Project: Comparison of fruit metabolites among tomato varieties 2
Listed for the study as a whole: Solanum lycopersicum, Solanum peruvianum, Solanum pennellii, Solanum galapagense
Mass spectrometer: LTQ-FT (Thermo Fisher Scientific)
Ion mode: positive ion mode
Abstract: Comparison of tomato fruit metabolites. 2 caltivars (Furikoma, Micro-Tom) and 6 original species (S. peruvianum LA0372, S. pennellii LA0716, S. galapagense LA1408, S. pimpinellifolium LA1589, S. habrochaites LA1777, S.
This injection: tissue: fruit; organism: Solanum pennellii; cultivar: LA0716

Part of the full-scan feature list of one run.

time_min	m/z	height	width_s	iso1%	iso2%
29.67	818.914	1.6e4	142	-	-
29.67	810.432	1.6e4	266	-	-
29.71	1025.088	6.2e4	38	-	-
29.75	377.042	7.2e4	14	13	-
29.75	810.879	1.4e4	36	-	-
29.75	380.036	1.2e4	76	-	-
29.86	991.814	1.9e4	15	-	-
29.86	1322.084	1.6e4	20	135	-
29.86	539.625	1.4e4	34	-	-
29.90	625.255	3.4e4	9	-	-
29.90	992.065	2.0e4	15	80	-
29.94	377.041	7.6e4	18	-	-
29.94	611.287	2.9e4	310	-	-
29.97	316.285	2.2e4	11	-	-
30.04	249.206	3.4e4	69	-	-
30.08	377.042	6.9e4	13	-	-
30.12	376.042	4.0e4	115	-	-
30.12	541.281	2.8e4	214	-	-
30.12	540.604	1.6e4	71	80	-
30.16	610.273	3.4e4	435	-	-
30.19	811.919	3.5e4	360	-	-
30.19	359.748	1.2e4	31	-	-
30.23	142.097	6.5e4	33	-	-
30.23	239.212	1.7e4	41	-	-
30.30	654.320	1.4e4	34	-	-
30.35	214.180	1.2e4	11	-	-
30.38	653.316	3.1e4	42	-	-
30.38	316.289	2.7e4	9	-	-
30.38	381.035	2.4e4	38	-	-
30.38	810.935	1.5e4	114	-	-
30.38	715.554	1.3e4	70	-	-
30.41	378.039	3.5e4	17	-	-
30.44	811.417	1.0e5	460	-	-
30.44	382.029	1.9e4	84	-	-
30.44	224.186	1.7e4	157	-	-
30.44	470.357	1.3e4	118	-	-
30.47	1139.652	2.6e4	292	-	-
30.50	540.939	1.6e4	22	-	-
30.54	308.001	1.6e4	55	-	-
30.57	198.185	1.4e4	96	-	-
30.64	379.040	6.5e4	11	-	-
30.66	623.331	1.2e4	35	-	-
30.69	301.073	2.4e4	10	-	-
30.69	301.067	2.4e4	10	-	-
30.72	676.391	2.5e4	25	-	-
30.72	523.257	2.1e4	8	-	-
30.72	239.212	1.7e4	24	-	-
30.72	810.880	1.2e4	18	-	-
30.74	623.342	6.9e4	37	40	-
30.74	464.421	2.8e4	10	-	-
30.74	1192.569	1.2e4	10	-	-
30.77	641.353	3.6e4	28	45	-
30.77	818.412	1.9e4	109	-	-
30.77	230.246	1.8e4	10	-	-
30.83	343.295	7.8e4	9	-	-
30.86	810.398	3.9e4	320	-	-
30.86	378.039	3.7e4	22	-	-
30.86	309.998	2.1e4	160	-	-
30.86	382.029	2.0e4	27	-	-
30.86	539.618	1.6e4	20	-	-
30.96	379.038	7.7e4	45	-	-
30.96	541.281	2.7e4	48	-	-
30.96	810.879	1.2e4	42	-	-
30.99	380.032	1.6e5	33	17	-
30.99	609.270	9.2e4	460	-	-
30.99	377.041	8.4e4	20	-	-
30.99	142.097	6.1e4	31	-	-
30.99	1103.703	1.3e4	62	-	-
31.03	715.554	1.2e4	94	-	-
31.06	540.947	6.7e4	283	-	-
31.06	1101.660	1.2e4	53	-	-
31.10	298.274	6.5e4	6	-	-
31.10	541.281	2.8e4	12	-	-
31.16	329.232	1.2e4	8	-	-
31.19	331.081	1.8e5	9	15	-
31.19	769.401	5.9e4	29	-	-
31.22	822.449	1.4e4	19	-	-
31.22	769.384	1.2e4	25	-	-
31.25	787.412	2.3e4	36	-	-
31.25	1192.568	1.6e4	11	-	-
31.32	331.082	3.8e4	8	-	-
31.32	770.404	2.5e4	29	-	-
31.35	142.098	5.1e4	12	-	-
31.38	380.032	1.6e5	40	18	12
31.38	249.206	3.0e4	46	-	-
31.42	812.419	1.2e4	16	-	-
31.44	653.353	1.5e4	18	-	-
31.47	236.184	6.2e4	12	-	-
31.50	319.301	1.9e4	12	-	-
31.56	625.322	1.9e4	21	-	-
31.62	266.233	3.9e4	110	-	-
31.65	249.206	2.9e4	10	-	-
31.69	1119.726	2.7e4	261	46	-
31.73	142.097	5.6e4	11	-	-
31.80	380.032	1.5e5	21	-	-
31.80	249.206	3.0e4	15	-	-
31.80	540.604	1.5e4	17	-	-
31.90	142.098	5.4e4	24	-	-
31.94	381.035	2.6e4	16	-	-
31.97	143.118	1.4e4	34	-	-
31.97	207.159	1.2e4	55	-	-
32.01	352.251	1.3e5	10	-	-
32.07	373.185	8.7e4	8	-	-
32.07	391.195	3.3e4	6	-	-
32.07	541.281	2.7e4	60	-	-
32.07	429.151	2.2e4	8	-	-
32.10	249.206	3.0e4	75	-	-
32.10	271.188	1.1e4	8	-	-
32.14	408.223	1.7e5	10	-	-
32.14	391.196	8.1e4	8	-	-
32.14	429.152	5.1e4	8	-	-
32.14	408.220	3.1e4	14	-	-
32.14	819.342	3.1e4	8	-	-
32.14	999.472	2.8e4	10	56	-
32.14	714.552	2.8e4	255	-	-
32.14	798.413	2.7e4	8	-	-
32.14	436.254	1.8e4	8	-	-
32.14	803.368	1.7e4	8	-	-
32.17	540.604	1.2e4	37	-	-
32.20	810.398	3.2e4	37	-	-
32.20	313.237	2.1e4	22	-	-
32.23	537.273	2.0e4	8	-	-
32.27	142.098	5.1e4	23	-	-
32.27	381.036	2.4e4	26	-	-
32.30	198.185	1.4e4	45	-	-
32.33	540.612	9.3e4	371	-	-
32.33	380.028	2.9e4	35	-	-
32.33	540.939	1.2e4	31	-	-
32.37	142.098	3.9e4	12	-	-
32.37	224.186	1.6e4	33	-	-
32.40	1101.695	4.9e4	497	-	-
32.40	810.900	3.3e4	45	-	-
32.44	1124.681	2.2e4	171	-	-
32.44	239.212	1.7e4	99	-	-
32.51	380.032	1.6e5	49	16	-
32.51	469.354	3.9e4	279	25	-
32.51	143.118	1.2e4	15	-	-
32.55	198.185	1.2e4	15	-	-
32.58	1118.723	3.7e4	125	-	-
32.58	493.207	1.2e4	47	-	-
32.62	730.538	2.0e4	66	-	-
32.62	309.998	1.7e4	77	-	-
32.62	782.552	1.7e4	47	-	-
32.65	780.554	5.8e4	110	-	-
32.65	142.098	5.2e4	15	-	-
32.65	541.282	1.5e4	10	-	-
32.69	303.142	4.6e4	16	-	-
32.69	640.341	1.6e4	17	-	-
32.72	429.152	2.6e4	10	-	-
32.75	276.616	3.4e4	8	-	-
32.75	605.266	1.8e4	10	-	-
32.75	784.577	1.6e4	41	-	-
32.78	812.436	1.2e5	12	27	-
32.78	745.369	7.0e4	10	30	-
32.78	142.098	6.0e4	16	-	-
32.78	781.370	5.7e4	12	-	-
32.78	285.134	3.4e4	16	-	-
32.78	1188.625	3.4e4	8	-	-
32.78	766.235	3.3e4	16	-	-
32.78	625.375	3.1e4	14	-	-
32.78	768.232	2.6e4	12	-	-
32.78	436.256	2.4e4	14	-	-
32.78	303.147	1.4e4	12	-	-
32.82	999.482	1.4e5	14	41	-
32.82	380.035	1.3e5	12	-	-
32.82	826.450	1.1e5	12	39	-
32.82	810.430	7.9e4	20	-	-
32.82	800.369	7.6e4	10	71	-
32.82	430.684	5.1e4	12	40	-
32.82	429.154	4.2e4	12	-	-
32.82	780.565	3.2e4	10	-	-
32.82	808.355	2.9e4	8	-	-
32.82	613.257	2.2e4	8	-	-
32.82	376.022	1.1e4	16	-	-
32.85	798.432	1.6e5	12	-	-
32.85	373.183	7.9e4	16	-	-
32.85	373.189	5.9e4	25	-	-
32.85	819.326	2.8e4	20	-	-
32.85	413.181	2.3e4	14	-	-
32.85	803.353	2.0e4	12	-	-
32.85	800.741	1.7e4	10	197	-
32.85	408.230	1.6e4	16	-	-
32.89	228.196	9.6e4	10	-	-
32.89	408.219	4.5e4	18	-	-
32.89	670.679	3.1e4	16	76	-
32.89	276.616	3.0e4	10	-	-
32.89	1005.515	2.9e4	20	124	-
32.92	639.339	4.8e4	44	-	-
32.92	308.001	1.8e4	37	-	-
32.95	621.328	3.8e4	38	37	-
32.95	1118.726	3.7e4	32	81	38
32.95	1102.702	3.4e4	30	-	-
32.95	309.998	1.7e4	38	-	-
32.98	228.196	1.5e5	10	13	-
32.98	609.270	9.0e4	32	35	-
32.98	810.398	2.7e4	30	103	-
32.98	1124.684	2.5e4	32	-	-
32.98	1139.655	2.5e4	34	-	-
32.98	381.035	2.4e4	17	-	-
32.98	674.376	2.2e4	41	-	-
